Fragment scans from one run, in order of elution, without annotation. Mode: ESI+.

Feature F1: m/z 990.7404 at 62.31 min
strong (>30%): 973.142
medium (5-30%): 310.337 547.785 549.809 649.020 723.944 849.963 871.682 909.909 913.678 933.314 955.110 960.663 972.160

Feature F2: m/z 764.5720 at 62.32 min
strong (>30%): 184.073 266.284 294.315
medium (5-30%): 102.128 185.077 186.078 292.299 465.356
weak (<5%): 95.086 100.112 109.101 125.001 491.373 603.543

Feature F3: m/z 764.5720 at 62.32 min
strong (>30%): 184.115 465.520 491.564 579.755 603.741 746.960
medium (5-30%): 185.193 493.569 575.719 577.765 578.762 677.703 746.031 747.869

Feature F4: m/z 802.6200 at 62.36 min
strong (>30%): 661.822
medium (5-30%): 184.103 659.822 660.865
weak (<5%): 185.032 662.816 678.871 784.986

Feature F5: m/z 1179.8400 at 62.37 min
strong (>30%): 445.788 473.483 509.367 579.785 692.050 692.962 753.156 788.105 974.068 1008.391 1016.226 1017.969 1106.829 1120.323

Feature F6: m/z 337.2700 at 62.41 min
strong (>30%): 109.145 135.167 147.182 149.194 165.168
medium (5-30%): 91.122 155.179 164.073 177.195 283.345 320.281

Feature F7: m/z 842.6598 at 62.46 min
strong (>30%): 184.185 658.827
medium (5-30%): 185.202
weak (<5%): 504.337 549.685 579.793 657.878 660.770 826.106

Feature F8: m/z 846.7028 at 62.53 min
strong (>30%): 184.073
medium (5-30%): 185.077 186.077 661.608
weak (<5%): 95.085 125.000 146.983 170.153 187.082 241.218 435.486 478.039 689.152 787.559

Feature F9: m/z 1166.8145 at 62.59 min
strong (>30%): 526.469 556.515 564.839 566.567 850.968 907.167 964.068 1011.314 1120.276 1149.084
medium (5-30%): 528.537 555.600 987.472 1148.412

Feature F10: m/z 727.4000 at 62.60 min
strong (>30%): 340.066 709.058 709.664 710.534
medium (5-30%): 333.413 341.135 342.157 364.367 670.779 707.663
weak (<5%): 551.790 663.854 669.867 683.736

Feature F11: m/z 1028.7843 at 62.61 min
strong (>30%): 577.692 721.697 747.765
medium (5-30%): 402.388 426.455 428.454 442.373 605.782 623.814 723.638 749.697 931.130 991.114 1011.222

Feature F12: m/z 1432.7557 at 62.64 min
strong (>30%): 333.188 700.011 1101.232 1230.628 1354.253 1405.555 1414.370
medium (5-30%): 647.990 885.816 1189.573 1228.984 1277.501 1344.209 1398.623

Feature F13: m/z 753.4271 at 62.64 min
strong (>30%): 390.318 628.837 630.005 709.840 710.810 735.798
medium (5-30%): 414.337 480.538 641.715 655.802 694.016 696.832 697.935 734.873

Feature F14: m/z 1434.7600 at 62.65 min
strong (>30%): 769.179 793.876 1134.555 1209.568 1414.999 1416.684 1417.690
medium (5-30%): 623.005 1065.518 1146.032 1150.934 1163.949 1322.558 1384.221

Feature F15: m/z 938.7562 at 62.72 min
strong (>30%): 840.962 878.925 920.991 921.998
medium (5-30%): 530.777 551.799 568.890 601.886 615.837 656.929 657.862 702.768 797.892 920.339

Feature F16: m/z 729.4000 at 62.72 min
strong (>30%): 390.449 711.835 712.578
medium (5-30%): 342.189 343.220 710.962
weak (<5%): 237.893 344.290 392.482 565.626 587.874 669.838 684.111 697.911

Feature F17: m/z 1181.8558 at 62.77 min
strong (>30%): 596.586 696.218 819.270 840.998 1021.295 1062.025 1123.409 1125.275 1165.207
medium (5-30%): 492.768 859.227 1042.161 1099.160 1150.878

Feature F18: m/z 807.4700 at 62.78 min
strong (>30%): 626.808 627.875 763.840 764.816
medium (5-30%): 644.946 645.915 665.885 666.862 683.863 684.912 747.760 748.779 763.105 789.918

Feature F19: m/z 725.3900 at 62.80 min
strong (>30%): 340.107 708.413
medium (5-30%): 352.262
weak (<5%): 153.190 251.115 332.862 334.354 350.124 706.808 709.078 710.376

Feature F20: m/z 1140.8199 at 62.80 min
strong (>30%): 530.657 655.045 1123.129
medium (5-30%): 311.344 476.864 513.574 565.205 580.526 636.846 770.761 975.011 979.157 1081.524 1123.967

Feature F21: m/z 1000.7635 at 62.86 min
strong (>30%): 658.870 982.943
medium (5-30%): 676.897 839.026
weak (<5%): 640.776 659.704 719.805 821.123 983.794

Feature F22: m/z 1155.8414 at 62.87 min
strong (>30%): 546.633 548.859 554.904 559.536 581.318 891.161 1097.253 1099.217 1139.335
medium (5-30%): 531.523 779.881 900.108 995.987 1031.986

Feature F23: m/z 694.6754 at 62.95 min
strong (>30%): 282.279 300.290 676.661
medium (5-30%): 264.269 265.253 292.300 293.284 310.311 318.300 328.321 346.331 658.650
weak (<5%): 95.086 377.378

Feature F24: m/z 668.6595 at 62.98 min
strong (>30%): 264.269 282.280 300.290 318.301 650.646 651.650
medium (5-30%): 95.086 265.254 283.283 301.294 319.304 368.389 632.635 633.639

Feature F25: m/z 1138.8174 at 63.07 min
strong (>30%): 814.781 977.361 1093.209 1121.462
medium (5-30%): 280.029 442.541 525.588 553.684 603.682 635.181 665.851 672.592 1066.132 1077.554

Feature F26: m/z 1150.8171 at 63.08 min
strong (>30%): 491.683 545.696 547.505 548.701 645.115 645.848 647.043 663.884 826.874 902.057 971.128 991.994 1089.594 1113.081

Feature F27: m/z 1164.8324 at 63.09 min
strong (>30%): 678.937 1003.047
medium (5-30%): 660.802 841.048 1105.431 1147.283 1148.464
weak (<5%): 562.535 679.848 770.972 823.101 1024.210 1051.149 1131.804

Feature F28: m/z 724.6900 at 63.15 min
strong (>30%): 666.877 679.636 705.922 706.910
medium (5-30%): 364.358 423.485 538.888 605.746 626.672 664.869 681.763 688.899 689.918 707.775

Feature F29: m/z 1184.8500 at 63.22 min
strong (>30%): 1023.012 1167.345
medium (5-30%): 555.613 582.362 583.574 609.976 679.529 860.912 1021.063 1066.119 1150.260 1155.276 1156.074 1166.498

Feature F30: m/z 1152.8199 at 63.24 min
strong (>30%): 548.679 549.517 550.492 592.703 649.040 666.803 991.001 1135.337
medium (5-30%): 522.515 566.522 594.632 702.169 1084.075 1136.401

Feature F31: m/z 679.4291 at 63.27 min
strong (>30%): 264.269 282.279 300.290 511.244
medium (5-30%): 184.073 265.253 283.282 292.299 310.309 328.323 396.419 455.180 660.672 661.675

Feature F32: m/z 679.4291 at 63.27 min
strong (>30%): 567.457 623.504
medium (5-30%): 624.178 660.916 661.915
weak (<5%): 511.441 568.096 622.007

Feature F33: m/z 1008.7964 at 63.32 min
strong (>30%): 308.357 406.453 603.827 666.906 977.128
medium (5-30%): 309.253 422.471 587.855 684.963 742.804 949.244 976.436 990.847 991.789

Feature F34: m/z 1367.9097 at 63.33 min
strong (>30%): 545.640 660.152 739.721 819.869 820.822 821.549 848.797 849.861 917.745 1056.911 1114.162 1271.083 1310.637 1350.309

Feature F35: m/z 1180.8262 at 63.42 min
strong (>30%): 695.045 804.858 903.159 937.056 1121.240 1163.284
medium (5-30%): 575.660 842.827 910.893 1106.577 1135.740 1146.086 1147.315 1164.484

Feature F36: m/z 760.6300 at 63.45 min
strong (>30%): 184.165 364.419 365.421 366.414 392.445 393.468 742.864
medium (5-30%): 367.443 369.444 390.418 391.417 394.442 619.796 741.925

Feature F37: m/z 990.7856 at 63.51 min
strong (>30%): 308.376 404.305 603.832 893.104 939.997 973.062
medium (5-30%): 429.467 531.575 575.708 585.756 652.693 922.166 931.377 955.258

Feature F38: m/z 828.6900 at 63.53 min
strong (>30%): 184.172 687.876 811.009
medium (5-30%): 185.188 643.814 685.863 812.042
weak (<5%): 665.911 666.949 687.049 741.825 768.862 769.825 771.222

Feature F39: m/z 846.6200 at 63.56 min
strong (>30%): 184.073
medium (5-30%): 185.077 186.078 464.016 661.606
weak (<5%): 95.086 106.912 125.000 146.982 217.065 227.199 401.241 787.565 840.138

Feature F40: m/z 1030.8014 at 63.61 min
strong (>30%): 428.375 723.703
medium (5-30%): 402.426 430.477 454.427 625.787 697.678 721.690 749.779 751.759 1013.210
weak (<5%): 437.412 444.523 446.474

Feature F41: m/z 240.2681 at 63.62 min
strong (>30%): 83.112 100.140 125.116 139.162 140.110 197.068 198.238
medium (5-30%): 122.920 124.129 141.103 156.139 166.183 195.189 206.009

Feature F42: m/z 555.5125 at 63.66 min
strong (>30%): 201.210
medium (5-30%): 145.156 173.115 219.245 536.749 537.682 538.680
weak (<5%): 158.161 173.817 202.257 203.124 217.256 519.751 520.771

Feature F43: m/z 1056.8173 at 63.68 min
strong (>30%): 428.430 723.707 749.758 881.924 1039.203
medium (5-30%): 446.455 454.376 463.473 605.795 651.797 775.811 895.988 910.077 1038.431

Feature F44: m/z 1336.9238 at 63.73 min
strong (>30%): 710.604 853.072 868.978 1101.335 1319.426 1320.434
medium (5-30%): 734.941 947.979 1036.103 1071.062 1076.898 1225.670 1265.505 1318.764

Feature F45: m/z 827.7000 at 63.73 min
strong (>30%): 184.135 686.797
medium (5-30%): 665.934 767.842 768.847 809.987
weak (<5%): 185.187 664.821 685.858 766.998 769.934 791.949 810.987

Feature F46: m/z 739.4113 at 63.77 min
strong (>30%): 340.134 722.096 722.723
medium (5-30%): 440.738 605.854 606.820 608.919 640.864 683.869 720.203 720.852
weak (<5%): 614.865 619.833 637.901

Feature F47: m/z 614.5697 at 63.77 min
strong (>30%): 497.548
medium (5-30%): 118.122 264.269 292.300 371.370 496.545 551.594
weak (<5%): 297.335 370.366 384.385 385.386 399.403 412.412 483.531

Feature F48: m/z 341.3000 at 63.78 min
strong (>30%): 95.095 109.139 123.135 137.142
medium (5-30%): 93.128 99.109 110.078 135.153 138.099 150.186 179.227 193.232 201.130 323.376

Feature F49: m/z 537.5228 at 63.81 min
strong (>30%): 225.256 281.298 519.693 520.318
medium (5-30%): 127.147 141.156 155.187 183.225 282.175 501.676 504.338 508.846 509.820 518.779

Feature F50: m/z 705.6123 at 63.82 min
strong (>30%): 184.211 687.008 687.903
medium (5-30%): 185.048 365.239 392.477 449.544 564.662 579.701 644.293 649.764 669.867 673.986 688.875

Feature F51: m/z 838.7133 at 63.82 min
strong (>30%): 655.620 779.612
medium (5-30%): 146.982 184.073 654.614
weak (<5%): 207.998 615.625 633.639 778.603

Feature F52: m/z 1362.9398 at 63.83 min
strong (>30%): 487.546 771.819 786.938 787.713 803.284 817.739 936.782 999.000 1159.151 1221.436 1223.325 1274.295 1295.226 1345.495

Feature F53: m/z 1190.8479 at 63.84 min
strong (>30%): 588.683 684.953 685.965 686.959 704.065 704.933 1029.206 1173.301
medium (5-30%): 586.620 627.947 702.994 866.851 1028.306 1172.508

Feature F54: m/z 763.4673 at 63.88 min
strong (>30%): 184.209 322.161 578.740 746.388
medium (5-30%): 185.165 283.264 431.343 432.360 506.278 507.369 508.412 621.930 665.788 745.133

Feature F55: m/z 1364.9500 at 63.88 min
strong (>30%): 500.823 725.909 817.888 818.638 910.020 975.009 1002.442 1021.986 1072.425 1105.668 1181.453 1286.328 1346.333 1347.412

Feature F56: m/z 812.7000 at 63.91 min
strong (>30%): 391.467 794.926
medium (5-30%): 184.144 392.464 545.643 605.815 627.767 632.958 650.885 671.943 725.858 754.027 756.838 795.825

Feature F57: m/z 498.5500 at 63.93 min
strong (>30%): 240.269 241.272 268.300 269.303 297.335 479.538 498.552
medium (5-30%): 270.307 273.298 296.331 298.338 480.542
weak (<5%): 272.295 301.329

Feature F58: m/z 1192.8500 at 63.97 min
strong (>30%): 457.543 562.376 566.933 567.643 608.635 617.870 1031.210 1032.138 1037.244 1062.141 1067.328 1147.500 1161.493 1175.492

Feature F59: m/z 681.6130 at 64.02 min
strong (>30%): 662.873 663.860
medium (5-30%): 645.828
weak (<5%): 300.350 381.426 422.671 625.704 644.835 664.887

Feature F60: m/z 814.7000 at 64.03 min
strong (>30%): 184.202 629.847 797.030
medium (5-30%): 673.927
weak (<5%): 515.627 607.969 634.909 652.934 674.786 680.719 717.150 752.009 779.224 796.377

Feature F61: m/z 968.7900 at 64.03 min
strong (>30%): 589.765 603.824 775.137 870.096 908.956 911.073 950.036 951.132 952.071
medium (5-30%): 407.447 563.834 577.738 631.829 701.837

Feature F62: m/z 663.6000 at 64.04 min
strong (>30%): 495.265 551.328 607.390
medium (5-30%): 95.085 264.268 265.270 282.279 283.284 300.290 301.293 328.322 644.630 645.637
weak (<5%): 97.101

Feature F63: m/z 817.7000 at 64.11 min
strong (>30%): 184.150 799.979
medium (5-30%): 185.152 186.091 632.815
weak (<5%): 798.938

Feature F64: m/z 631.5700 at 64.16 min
strong (>30%): 264.269 265.272
medium (5-30%): 95.086 252.269 253.272 282.279 283.282
weak (<5%): 97.101 109.101 121.101 135.117 292.300 293.304 613.611

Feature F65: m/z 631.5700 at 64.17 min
strong (>30%): 612.843 613.809
medium (5-30%): 600.851 601.832
weak (<5%): 557.700 614.810

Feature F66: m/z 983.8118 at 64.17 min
strong (>30%): 642.917 660.893 965.163 966.132
medium (5-30%): 559.831 644.949 673.796 717.818 790.006 823.033 925.541 926.190 952.040 967.155

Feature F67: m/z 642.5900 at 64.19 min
strong (>30%): 264.268
medium (5-30%): 262.253 292.300 455.464 456.467 497.550 642.586
weak (<5%): 146.153 280.264 399.403 400.406 409.460 410.460 624.609

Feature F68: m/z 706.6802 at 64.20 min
strong (>30%): 184.073
medium (5-30%): 106.913 185.077
weak (<5%): 95.001 257.799 283.351 303.714 399.323 413.186 438.736 497.276 541.108 608.963 622.521

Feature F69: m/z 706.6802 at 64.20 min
strong (>30%): 184.214 587.840 609.809 631.942 649.685 651.652 660.041 688.923 689.972
medium (5-30%): 580.661 647.085 647.890 662.167 690.922

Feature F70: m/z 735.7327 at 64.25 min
strong (>30%): 630.806 648.815
medium (5-30%): 184.144 185.137 594.783 652.771 653.774 691.920 717.043 718.041
weak (<5%): 368.653 631.465 649.768 718.972

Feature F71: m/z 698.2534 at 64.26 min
strong (>30%): 149.045 221.084 225.043 239.095 295.103 299.061
medium (5-30%): 167.055 209.011 227.022 281.051 313.112 355.070 369.121
weak (<5%): 359.029

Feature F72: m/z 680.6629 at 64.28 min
strong (>30%): 264.268 282.279 300.290 662.644
medium (5-30%): 265.252 318.300 644.633
weak (<5%): 95.085 97.101 109.101 123.117 252.267 363.362 380.388

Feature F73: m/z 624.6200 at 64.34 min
strong (>30%): 606.902
medium (5-30%): 588.966 605.914

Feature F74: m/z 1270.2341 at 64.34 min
strong (>30%): 350.962 596.808 643.809 692.945 1110.396 1254.167
medium (5-30%): 588.194 673.696 777.028 810.066 834.977 1170.994 1209.257 1230.184

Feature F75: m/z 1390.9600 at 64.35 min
strong (>30%): 547.858 675.346 793.702 843.899 844.773 855.877 871.894 878.127 974.967 1085.652 1174.810 1189.325 1359.659 1373.597

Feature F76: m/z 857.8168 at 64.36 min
strong (>30%): 184.141 672.849 839.993
medium (5-30%): 185.047 695.922 715.903 716.923 727.689 770.096 797.894 798.954 800.036 812.019 841.017

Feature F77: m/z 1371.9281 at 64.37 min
strong (>30%): 333.408 547.651 549.688 770.038 812.014 822.764 825.104 1043.365 1095.731 1209.390 1235.396 1312.615 1323.554 1354.526

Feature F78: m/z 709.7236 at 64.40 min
strong (>30%): 604.871 622.738 653.774 691.862 692.827
medium (5-30%): 589.795 633.867 651.860 654.653 664.459 674.830 690.875
weak (<5%): 632.853 663.049

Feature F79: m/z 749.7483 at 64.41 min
strong (>30%): 184.172 731.904
medium (5-30%): 564.733 565.797 608.951 625.806 673.637 689.791 690.797 693.814 706.726 713.935 717.982 732.926

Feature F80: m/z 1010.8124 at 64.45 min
strong (>30%): 668.887 686.923 979.161
medium (5-30%): 408.418 605.857 671.030 672.867 674.893 849.141 923.216 953.094 976.230 993.006 994.203

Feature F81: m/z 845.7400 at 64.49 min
strong (>30%): 184.202 660.836
medium (5-30%): 185.190 186.182 828.005
weak (<5%): 589.845 659.854 662.034 704.998 786.126 827.098

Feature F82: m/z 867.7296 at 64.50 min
strong (>30%): 184.201 807.932 808.949
medium (5-30%): 496.756 497.753 683.935 807.049 850.017
weak (<5%): 613.693 660.952 682.938 684.877 726.974 810.012

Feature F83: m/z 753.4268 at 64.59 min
strong (>30%): 340.190 736.533
medium (5-30%): 380.449 697.849 735.260
weak (<5%): 340.968 378.187 622.994 709.894 734.306

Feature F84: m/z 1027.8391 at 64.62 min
strong (>30%): 112.903 113.920 130.042 133.174 301.113 417.280 544.045 551.604 575.501 603.542 727.112 742.757 880.209 904.142

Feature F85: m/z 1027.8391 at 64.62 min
strong (>30%): 575.723 603.777
medium (5-30%): 576.597 1010.306
weak (<5%): 578.024 685.978 718.732 728.699 865.102 866.217 964.245 992.237 996.251 1009.510

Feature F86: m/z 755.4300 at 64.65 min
strong (>30%): 738.451
medium (5-30%): 264.232 340.206 341.158 342.176 698.103 699.883 736.950
weak (<5%): 382.690 454.697 473.683 581.021 613.952 698.773

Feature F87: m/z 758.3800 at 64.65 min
strong (>30%): 184.073 758.383
medium (5-30%): 367.320 395.351
weak (<5%): 124.999 364.261 369.334

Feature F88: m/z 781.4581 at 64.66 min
strong (>30%): 146.981 656.630 657.634
medium (5-30%): 164.008 184.072 292.301 392.326 634.647 635.648
weak (<5%): 106.912 120.966 195.016 238.739 448.545

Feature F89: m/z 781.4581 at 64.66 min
strong (>30%): 656.925 657.912
medium (5-30%): 390.446 721.688 722.773 737.840 763.055 763.976
weak (<5%): 481.661 482.655 605.758 665.081 683.987 738.894

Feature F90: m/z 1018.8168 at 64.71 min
strong (>30%): 432.510 496.754 522.823 523.857 1001.112
medium (5-30%): 389.394 431.523 497.714 585.762 603.827 711.770 736.560 921.280 960.981

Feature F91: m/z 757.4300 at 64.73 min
strong (>30%): 739.898 740.641
medium (5-30%): 184.209 342.197 343.128 390.424 391.416 392.357 393.485 505.517 697.427 698.538 721.816 738.887

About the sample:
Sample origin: Homo sapiens
Acquired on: LTQ Orbitrap Velos
Time: 48 h
Method: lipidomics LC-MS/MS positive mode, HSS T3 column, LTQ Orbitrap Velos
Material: primary human airway epithelial cells
Treatment: icMERS-CoV infection
Title: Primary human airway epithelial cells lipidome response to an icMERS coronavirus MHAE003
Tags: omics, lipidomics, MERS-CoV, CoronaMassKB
